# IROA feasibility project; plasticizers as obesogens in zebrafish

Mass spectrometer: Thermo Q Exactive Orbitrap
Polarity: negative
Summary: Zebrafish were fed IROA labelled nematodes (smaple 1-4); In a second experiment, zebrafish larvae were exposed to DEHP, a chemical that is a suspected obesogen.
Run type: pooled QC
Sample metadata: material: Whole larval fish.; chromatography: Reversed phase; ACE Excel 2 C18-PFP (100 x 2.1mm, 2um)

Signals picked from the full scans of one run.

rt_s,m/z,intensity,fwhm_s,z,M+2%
47,302.100,5.3e5,2,1,-
47,71.013,2.3e5,2,-,-
47,377.086,2.3e5,3,1,39
47,216.939,1.9e5,5,-,-
47,307.115,1.8e5,2,1,-
47,200.016,1.7e5,2,-,-
47,221.997,1.5e5,3,-,-
47,220.007,1.2e5,1,-,-
47,192.988,5.0e5,3,-,-
47,234.044,2.3e5,3,-,-
47,228.959,2.1e5,3,-,-
47,264.084,1.6e5,2,-,-
47,286.065,1.5e5,2,-,-
47,116.046,1.3e5,2,-,-
47,271.068,8.3e4,2,-,-
47,166.034,8.1e4,2,-,-
47,356.119,7.6e4,2,-,-
47,237.014,7.5e4,2,-,-
47,223.994,6.8e4,2,-,-
47,196.842,6.3e4,1,-,-
47,99.008,4.8e5,4,-,-
47,308.099,3.0e5,4,-,-
47,312.942,2.4e5,3,-,-
47,120.013,1.8e5,3,-,-
47,194.985,1.6e5,2,-,-
47,104.954,1.3e5,3,-,-
47,205.083,8.6e4,3,-,-
47,128.981,7.6e4,3,-,-
47,247.007,1.6e5,2,-,-
48,228.996,7.5e4,2,-,-
48,548.187,6.4e4,2,-,-
48,225.026,1.4e5,3,-,-
48,160.061,1.3e5,3,-,-
48,266.981,9.1e4,2,-,-
48,166.029,6.5e4,2,-,-
48,152.048,4.7e5,2,1,33
48,425.041,2.4e5,2,1,-
48,88.965,1.3e5,3,-,-
48,164.927,1.1e5,3,-,-
48,132.067,7.7e4,2,-,-
48,193.013,1.5e5,2,-,-
48,306.926,1.2e5,3,-,-
48,441.015,7.8e4,2,-,-
48,89.011,6.4e4,2,-,-
48,162.077,4.1e5,2,-,-
48,261.073,2.7e5,5,-,-
48,430.143,2.3e5,2,-,-
48,97.004,1.5e5,4,-,-
48,206.067,1.4e5,2,-,-
48,174.956,1.4e5,4,-,-
48,310.079,1.3e5,3,-,-
48,162.012,1.1e5,4,-,-
48,249.042,7.9e4,1,-,-
48,114.031,7.1e4,2,-,-
48,336.051,6.2e4,2,-,-
49,329.039,3.1e5,3,1,-
49,351.021,9.9e4,2,-,-
49,266.088,6.5e4,2,-,-
49,84.008,7.6e4,7,-,-
49,204.088,6.7e4,1,-,-
49,300.039,2.7e5,4,-,-
49,84.951,2.5e5,3,-,-
49,722.233,2.1e5,2,1,-
49,201.054,1.0e5,3,-,-
49,744.215,7.1e4,1,-,-
49,207.014,4.6e5,4,1,-
49,173.007,1.0e5,2,-,-
49,162.978,9.7e4,1,-,-
49,131.010,9.5e4,2,-,-
49,251.041,8.8e4,1,-,-
49,817.336,7.1e4,2,1,-
49,149.009,4.8e5,4,-,-
49,444.093,8.7e4,2,-,-
50,700.251,2.7e5,2,1,-
50,282.083,2.7e5,2,-,-
50,184.075,1.3e5,2,-,-
50,290.557,1.3e5,2,-,-
50,89.075,1.2e5,1,-,-
50,165.077,1.1e5,2,-,-
50,506.160,1.1e5,1,-,-
50,253.057,9.5e4,3,-,-
50,205.035,7.7e4,2,-,-
50,86.024,7.6e4,1,-,-
50,235.045,7.3e4,1,-,-
50,211.082,6.6e4,2,-,-
50,291.603,3.8e5,2,-,-
50,297.044,2.2e5,2,-,-
50,163.061,1.9e5,3,-,-
50,416.165,1.8e5,2,-,-
50,290.576,1.2e5,2,-,-
50,803.355,1.1e5,1,-,-
50,88.899,1.0e5,1,-,-
50,130.014,1.0e5,4,-,-
50,269.087,6.5e4,2,-,-
50,261.042,3.8e5,3,-,-
50,687.278,3.2e5,2,1,-
50,281.052,2.5e5,3,-,-
50,194.104,2.2e5,2,-,-
50,789.373,1.8e5,1,-,-
50,114.020,1.0e5,3,-,-
50,260.045,1.0e5,3,-,-
50,180.034,1.0e5,2,-,-
50,117.986,9.5e4,4,-,-
50,724.234,7.2e4,2,-,-
50,315.071,6.4e4,4,-,-
50,210.008,1.4e5,4,-,-
50,353.010,8.7e4,1,-,-
50,239.078,7.4e4,1,-,-
51,708.254,3.5e5,2,1,-
51,263.059,1.4e5,2,-,-
51,217.083,1.3e5,6,-,-
51,219.032,1.2e5,3,-,-
51,203.103,8.1e4,2,-,-
51,622.126,1.2e5,3,1,-
51,897.245,1.2e5,3,-,-
51,86.024,9.7e4,2,-,-
51,100.988,8.7e4,2,-,-
51,627.136,2.7e5,8,-,-
51,289.069,2.4e5,7,-,-
51,419.032,1.0e5,4,-,-
51,173.093,8.0e4,2,-,-
51,100.040,6.9e4,1,-,-
51,203.001,6.4e4,3,-,-
51,919.232,1.9e5,2,1,-
51,389.053,1.3e5,6,-,-
51,132.012,1.2e5,1,-,-
51,177.004,1.1e5,3,-,-
51,935.192,9.4e4,2,-,-
51,621.124,4.9e5,4,-,-
51,189.021,1.3e5,2,-,-
51,643.106,1.1e5,3,-,-
51,913.209,1.1e5,2,-,-
51,182.013,9.2e4,2,-,-
51,239.040,6.9e4,3,-,-
51,211.029,6.4e4,1,-,-
52,247.027,1.9e5,3,-,-
52,628.143,7.0e4,2,-,-
52,377.086,6.8e4,1,-,-
52,348.997,6.4e4,1,-,-
52,119.976,8.6e4,1,-,-
52,387.116,1.7e5,2,-,-
52,287.053,1.3e5,3,-,-
52,659.075,1.0e5,2,-,-
52,431.105,9.5e4,2,-,-
52,290.955,3.8e5,2,-,-
52,127.051,2.5e5,2,-,-
52,639.095,1.1e5,3,-,-
52,86.024,9.6e4,1,-,-
52,233.047,8.4e4,2,-,-
52,237.049,8.1e4,2,-,-
52,951.167,6.7e4,2,-,-
52,291.597,2.2e5,1,-,-
52,88.965,1.1e5,4,-,-
52,270.029,8.9e4,3,-,-
52,133.992,3.4e5,2,-,-
52,290.565,2.1e5,1,-,-
52,426.083,1.6e5,2,-,-
53,233.077,4.7e5,6,-,-
53,636.086,4.0e5,3,-,-
53,629.114,3.1e5,3,1,-
53,658.066,1.8e5,3,-,-
53,660.037,1.3e5,2,-,-
53,277.105,1.2e5,2,-,-
53,631.086,1.1e5,2,-,-
53,921.205,8.4e4,2,-,-
53,341.999,5.3e5,3,-,-
53,343.007,1.5e5,4,-,-
53,609.137,7.6e4,2,-,-
53,337.076,6.8e4,4,-,-
53,568.158,1.3e5,2,-,-
53,290.099,3.1e5,3,-,-
53,347.004,1.5e5,3,-,-
53,274.104,1.2e5,3,-,-
53,134.028,1.2e5,1,-,-
53,133.081,7.4e4,2,-,-
53,638.093,1.5e5,3,-,-
53,768.165,1.0e5,3,-,-
53,661.045,8.3e4,2,-,-
53,132.995,7.7e4,5,-,-
54,290.077,4.3e5,7,-,-
54,714.245,1.7e5,2,-,-
54,752.193,9.4e4,3,-,-
54,407.076,9.2e4,2,-,-
54,174.041,7.0e4,2,-,-
54,201.088,4.8e5,6,-,-
54,157.098,1.3e5,2,-,-
54,627.092,8.8e4,2,1,-
54,645.090,4.9e5,2,1,64
54,187.072,4.6e5,6,-,-
54,158.046,4.5e5,6,-,-
54,202.096,2.9e5,6,-,-
54,273.074,2.8e5,2,-,-
54,143.082,2.1e5,6,-,-
54,158.106,1.8e5,7,-,-
54,736.221,1.6e5,2,1,-
54,89.024,1.5e5,3,-,-
54,245.078,1.0e5,1,-,-
54,203.103,9.9e4,1,-,-
54,246.087,7.7e4,1,-,-
54,776.163,7.6e4,2,-,-
54,290.560,2.4e5,2,-,-
54,261.073,9.1e4,1,-,-
54,649.079,1.8e5,2,-,-
54,776.153,9.3e4,2,-,-
55,134.990,1.1e5,4,-,-
55,86.024,9.9e4,2,-,-
55,207.014,5.0e5,3,-,-
55,198.049,6.9e4,1,-,-
55,643.106,6.7e4,2,-,-
55,89.024,1.6e5,1,-,-
55,425.041,7.2e4,2,-,-
56,138.056,1.8e5,3,-,-
56,157.037,1.2e5,2,-,-
56,182.046,4.4e5,3,1,-
56,389.059,1.0e5,3,-,-
56,329.030,2.8e5,3,-,-
56,264.965,8.6e4,3,-,-
56,171.077,7.2e4,3,-,-
57,766.260,3.4e5,3,1,7
57,89.024,1.6e5,3,-,-
57,117.019,1.4e5,5,-,-
57,905.381,4.2e5,2,1,14
57,87.008,4.2e5,6,-,-
57,782.228,1.0e5,2,-,-
57,193.035,7.9e4,6,-,-
57,151.007,3.9e5,4,-,-
57,927.362,9.3e4,2,1,-
57,155.874,6.3e4,2,-,-
58,613.293,3.5e5,2,1,10
58,474.170,2.2e5,3,1,-
58,542.185,1.3e5,3,-,-
58,703.292,1.2e5,2,1,-
58,112.040,2.1e5,5,-,-
58,190.018,1.7e5,5,-,-
58,180.878,1.9e5,4,-,-
58,155.046,1.8e5,3,-,-
58,501.195,1.1e5,3,1,-
58,419.025,1.1e5,5,-,-
58,564.165,7.0e4,3,-,-
58,88.901,6.5e4,2,-,-
58,178.880,4.2e5,4,-,-
58,196.074,2.9e5,3,1,35
58,490.138,6.5e4,3,-,-
59,173.093,2.9e5,4,1,-
59,219.081,2.2e5,2,1,-
59,102.020,1.4e5,4,-,-
59,280.140,6.5e4,3,-,-
59,425.041,6.5e4,4,-,-
59,196.028,1.1e5,3,-,-
59,351.014,6.4e4,8,-,-
60,264.830,9.7e4,2,-,-
60,287.835,8.1e4,2,-,-
60,356.007,6.4e4,5,-,-
60,187.022,1.1e5,3,-,-
60,256.990,1.5e5,3,1,10
60,351.996,1.0e5,4,-,-
61,291.023,7.8e4,2,-,-
61,118.051,6.9e4,2,-,-
61,115.015,1.2e5,2,-,-
61,201.027,1.2e5,2,-,-
61,158.020,1.0e5,2,-,-
61,144.030,5.0e5,4,1,-
61,126.019,1.9e5,4,-,-
61,89.075,1.1e5,1,-,-
61,201.135,1.1e5,3,-,-
61,188.093,3.2e5,3,-,-
61,160.025,1.5e5,5,1,-
61,178.984,1.2e5,13,-,-
61,88.899,1.1e5,1,-,-
61,190.928,8.9e4,6,-,-
61,178.064,6.6e4,2,-,-
62,199.011,6.2e4,2,-,-
62,239.077,1.4e5,3,1,-
62,336.007,4.4e5,8,-,-
62,89.010,1.4e5,15,-,-
62,353.010,4.0e5,8,-,-
62,146.961,1.3e5,10,-,-
63,242.943,8.0e4,5,-,-
63,201.001,7.0e4,3,-,-
63,163.061,1.4e5,5,-,-
63,88.965,1.3e5,6,-,-
63,244.992,1.4e5,3,-,-
63,172.940,1.0e5,10,-,-
63,227.114,6.8e4,2,-,-
63,115.004,3.3e5,4,1,-
63,218.946,1.7e5,10,-,-
63,262.935,1.5e5,11,1,-
63,354.013,7.3e4,7,-,-
63,146.939,7.7e4,5,-,-
64,124.991,3.7e5,3,1,5
64,164.927,1.1e5,10,-,-
64,337.009,8.7e4,7,-,-
64,214.033,6.9e4,3,-,-
64,89.075,1.8e5,2,-,-
64,176.038,7.6e4,3,-,-
64,186.965,6.7e4,11,-,-
65,88.899,1.4e5,2,-,-
65,370.006,2.4e5,5,-,-
65,156.975,3.6e5,11,-,-
65,173.056,1.8e5,4,-,-
65,146.946,8.0e4,11,-,-
65,149.046,7.7e4,3,-,-
65,128.981,6.9e4,11,-,-
65,367.010,1.6e5,5,-,-
65,163.025,1.6e5,3,-,-
65,196.073,1.3e5,2,-,-
65,418.904,6.9e4,11,-,-
65,368.010,1.6e5,5,-,-
65,157.025,1.1e5,3,-,-
65,139.051,8.3e4,2,-,-
65,168.981,6.6e4,4,-,-
66,371.002,1.2e5,5,1,-
66,102.956,1.0e5,11,-,-
66,262.001,8.9e4,5,-,-
66,148.954,8.2e4,6,-,-
66,317.102,8.0e4,4,1,-
66,390.988,7.4e4,5,-,-
66,118.014,7.2e4,11,-,-
66,252.046,6.7e4,4,-,-
66,117.075,1.9e5,3,-,-
66,89.075,1.2e5,2,-,-
66,152.986,7.6e4,2,-,-
66,290.020,7.5e4,5,-,-
66,125.018,6.7e4,2,-,-
66,160.842,1.5e5,5,-,-
66,160.061,1.6e5,3,1,-
66,162.839,1.4e5,5,-,-
67,117.986,9.9e4,16,-,-
67,201.968,8.0e4,12,-,-
67,89.011,1.1e5,3,-,-
67,88.901,9.0e4,2,-,-
67,314.017,6.3e4,5,-,-
67,132.995,1.4e5,4,-,-
67,114.056,6.2e4,5,-,-
67,246.030,3.4e5,4,-,-
67,163.007,1.3e5,2,-,-
67,193.017,1.3e5,2,-,-
67,204.980,7.9e4,8,-,-
67,187.022,2.0e5,3,1,-
67,231.012,9.7e4,2,-,-
67,176.994,6.4e4,3,-,-
68,84.990,9.6e4,11,-,-
68,215.016,8.7e4,2,-,-
69,155.010,2.6e5,2,1,-
69,112.999,2.5e5,3,-,-
69,225.044,1.7e5,2,1,-
69,312.942,1.6e5,11,-,-
69,111.020,1.1e5,3,-,-
69,115.015,8.5e4,2,-,-
69,232.902,7.4e4,11,-,-
69,130.051,7.3e4,2,-,-
69,216.929,7.1e4,11,-,-
69,159.004,1.3e5,2,-,-
69,306.926,4.3e5,11,-,-
69,218.982,2.3e5,1,-,-
69,228.959,1.7e5,11,-,-
69,135.026,6.3e4,1,-,-
70,134.994,1.1e5,3,-,-
70,235.038,1.9e5,2,-,-
70,169.062,1.6e5,2,-,-
70,146.046,1.1e5,5,-,-
70,173.057,8.2e4,1,-,-
70,224.023,2.7e5,3,-,-
70,203.104,2.1e5,2,-,-
70,176.936,1.3e5,12,-,-
70,74.024,2.4e5,3,-,-
70,96.960,1.7e5,2,-,-
70,177.004,1.6e5,1,-,-
70,175.025,1.6e5,1,-,-
70,313.004,1.4e5,4,-,-
71,244.992,5.2e5,4,-,-
71,135.018,3.1e5,4,-,-
71,147.030,2.3e5,5,-,-
71,159.030,1.4e5,3,-,-
71,115.003,3.9e5,3,-,-
71,145.014,3.7e5,5,-,-
71,228.049,2.9e5,3,-,-
71,306.998,2.7e5,6,-,-
71,221.030,1.2e5,1,-,-
71,161.009,8.8e4,3,-,-
71,177.048,8.5e4,2,-,-
71,83.025,8.0e4,1,-,-
71,148.025,6.6e4,4,-,-
71,100.987,2.5e5,1,-,-
71,278.125,1.8e5,1,-,-
71,173.009,1.6e5,1,-,-
71,115.021,1.6e5,3,-,-
71,88.012,7.6e4,3,-,-
71,202.042,4.5e5,5,1,-
71,217.012,2.5e5,3,-,-
71,323.007,8.0e4,4,-,-
72,132.030,1.4e5,3,-,-
72,90.992,4.3e5,50,-,-
72,84.008,1.2e5,10,-,-
72,350.952,6.4e4,4,-,-
72,125.001,2.4e5,4,-,-
72,180.059,1.9e5,2,-,-
72,203.014,1.5e5,5,-,-
72,375.021,1.5e5,1,-,-
72,163.025,1.4e5,3,-,-
